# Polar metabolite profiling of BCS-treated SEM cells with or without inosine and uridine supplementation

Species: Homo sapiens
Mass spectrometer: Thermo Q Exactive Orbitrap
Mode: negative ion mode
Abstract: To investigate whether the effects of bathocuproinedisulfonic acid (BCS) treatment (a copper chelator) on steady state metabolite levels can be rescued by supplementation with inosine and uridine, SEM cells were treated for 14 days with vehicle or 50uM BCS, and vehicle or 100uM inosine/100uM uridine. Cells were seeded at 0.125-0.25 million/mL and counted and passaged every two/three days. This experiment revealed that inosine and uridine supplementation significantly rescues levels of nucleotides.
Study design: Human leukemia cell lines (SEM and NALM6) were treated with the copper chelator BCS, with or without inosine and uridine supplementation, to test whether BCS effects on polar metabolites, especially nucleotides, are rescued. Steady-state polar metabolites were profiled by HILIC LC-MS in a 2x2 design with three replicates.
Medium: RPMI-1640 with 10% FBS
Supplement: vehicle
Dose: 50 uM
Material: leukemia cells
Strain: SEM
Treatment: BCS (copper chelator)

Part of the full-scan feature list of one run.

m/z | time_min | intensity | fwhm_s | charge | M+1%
139.010 | 16.55 | 1.7e4 | 32 | - | -
145.016 | 16.57 | 4.5e5 | 5 | - | -
394.944 | 16.57 | 5.0e4 | 12 | - | -
175.018 | 16.57 | 3.6e4 | 26 | - | -
219.042 | 16.57 | 2.2e4 | 22 | - | -
211.019 | 16.57 | 2.2e4 | 11 | - | -
183.001 | 16.57 | 1.8e4 | 67 | - | -
127.078 | 16.57 | 1.7e4 | 6 | - | -
314.886 | 16.59 | 5.9e4 | 93 | - | -
312.894 | 16.59 | 3.1e4 | 112 | - | -
174.938 | 16.59 | 2.0e4 | 13 | - | -
194.047 | 16.59 | 2.0e4 | 54 | - | -
103.041 | 16.59 | 1.8e4 | 10 | - | -
277.145 | 16.59 | 1.7e4 | 20 | - | -
236.912 | 16.61 | 5.0e4 | 88 | - | -
292.891 | 16.61 | 4.7e4 | 39 | - | -
222.983 | 16.61 | 2.4e4 | 63 | - | -
201.078 | 16.61 | 1.7e4 | 33 | - | -
175.034 | 16.63 | 4.3e4 | 48 | - | -
258.894 | 16.63 | 3.5e4 | 76 | - | -
187.062 | 16.63 | 2.6e4 | 111 | - | -
243.180 | 16.63 | 2.5e4 | 23 | - | -
211.984 | 16.63 | 2.3e4 | 91 | - | -
210.932 | 16.65 | 4.9e4 | 95 | - | -
213.187 | 16.65 | 2.1e4 | 48 | - | -
226.182 | 16.65 | 1.9e4 | 17 | - | -
194.941 | 16.67 | 5.6e4 | 115 | - | -
136.864 | 16.67 | 4.2e4 | 43 | - | -
357.010 | 16.67 | 2.7e4 | 22 | - | -
394.756 | 16.67 | 2.0e4 | 20 | - | -
233.031 | 16.67 | 1.9e4 | 26 | - | -
193.025 | 16.67 | 1.9e4 | 28 | - | -
260.873 | 16.69 | 4.1e4 | 128 | - | -
314.007 | 16.69 | 1.9e4 | 17 | - | -
112.990 | 16.71 | 1.9e5 | 9 | - | -
134.866 | 16.71 | 9.0e4 | 64 | - | -
196.980 | 16.71 | 3.1e4 | 49 | - | -
127.005 | 16.73 | 3.2e5 | 12 | - | -
208.935 | 16.73 | 1.2e5 | 84 | - | -
197.997 | 16.73 | 2.7e4 | 31 | - | -
124.005 | 16.73 | 2.0e4 | 16 | - | -
297.917 | 16.73 | 1.8e4 | 21 | - | -
132.869 | 16.75 | 1.4e5 | 111 | - | -
228.994 | 16.75 | 1.1e5 | 66 | - | -
125.902 | 16.75 | 2.9e4 | 25 | - | -
135.031 | 16.77 | 1.4e6 | 42 | - | -
145.016 | 16.77 | 4.4e5 | 17 | - | -
89.024 | 16.77 | 3.9e5 | 9 | - | -
155.073 | 16.79 | 1.9e4 | 21 | - | -
276.017 | 16.79 | 1.7e4 | 21 | - | -
286.912 | 16.81 | 6.2e4 | 51 | - | -
199.135 | 16.83 | 1.8e4 | 13 | - | -
288.909 | 16.85 | 3.2e4 | 36 | - | -
417.031 | 16.85 | 2.8e4 | 14 | - | -
197.098 | 16.85 | 2.3e4 | 23 | - | -
80.965 | 16.87 | 5.7e5 | 6 | - | -
313.931 | 16.87 | 2.9e4 | 38 | - | -
174.014 | 16.87 | 2.3e4 | 50 | - | -
217.036 | 16.87 | 2.2e4 | 40 | - | -
380.863 | 16.87 | 1.7e4 | 11 | - | -
112.990 | 16.90 | 1.5e5 | 9 | - | -
277.144 | 16.90 | 1.8e4 | 22 | - | -
145.016 | 16.92 | 4.0e5 | 10 | - | -
89.024 | 16.92 | 3.8e5 | 7 | - | -
117.021 | 16.92 | 3.0e5 | 15 | - | -
414.845 | 16.92 | 2.6e4 | 103 | - | -
175.036 | 16.92 | 1.9e4 | 26 | - | -
394.756 | 16.92 | 1.8e4 | 23 | - | -
127.005 | 16.94 | 3.2e5 | 15 | - | -
235.954 | 16.94 | 2.2e4 | 44 | - | -
124.005 | 16.94 | 1.7e4 | 7 | - | -
199.098 | 16.96 | 2.0e4 | 10 | - | -
80.965 | 17.00 | 5.2e5 | 9 | - | -
112.990 | 17.02 | 1.7e5 | 7 | - | -
228.000 | 17.02 | 2.5e4 | 67 | - | -
380.047 | 17.02 | 1.8e4 | 22 | - | -
89.024 | 17.04 | 3.9e5 | 7 | 1 | 4
130.089 | 17.04 | 1.8e4 | 23 | - | -
297.883 | 17.06 | 3.0e4 | 37 | - | -
250.145 | 17.06 | 1.8e4 | 18 | - | -
145.016 | 17.08 | 4.0e5 | 16 | - | -
112.990 | 17.08 | 1.6e5 | 5 | - | -
251.015 | 17.10 | 1.8e4 | 11 | - | -
223.997 | 17.12 | 2.0e4 | 34 | - | -
211.019 | 17.12 | 1.7e4 | 34 | - | -
100.986 | 17.14 | 2.4e5 | 268 | - | -
234.933 | 17.14 | 2.0e4 | 18 | - | -
276.017 | 17.16 | 2.1e4 | 17 | - | -
456.940 | 17.18 | 1.8e4 | 22 | - | -
132.032 | 17.18 | 1.8e4 | 11 | - | -
112.990 | 17.20 | 1.9e5 | 6 | - | -
360.888 | 17.20 | 2.5e4 | 39 | - | -
226.182 | 17.22 | 1.8e4 | 36 | - | -
117.021 | 17.26 | 2.9e5 | 5 | - | -
112.990 | 17.26 | 1.8e5 | 7 | - | -
156.003 | 17.31 | 1.7e4 | 7 | - | -
138.021 | 17.33 | 4.1e5 | 15 | - | -
127.005 | 17.35 | 3.0e5 | 16 | - | -
426.860 | 17.39 | 2.1e4 | 32 | - | -
264.908 | 17.39 | 1.7e4 | 23 | - | -
127.005 | 17.41 | 2.8e5 | 5 | - | -
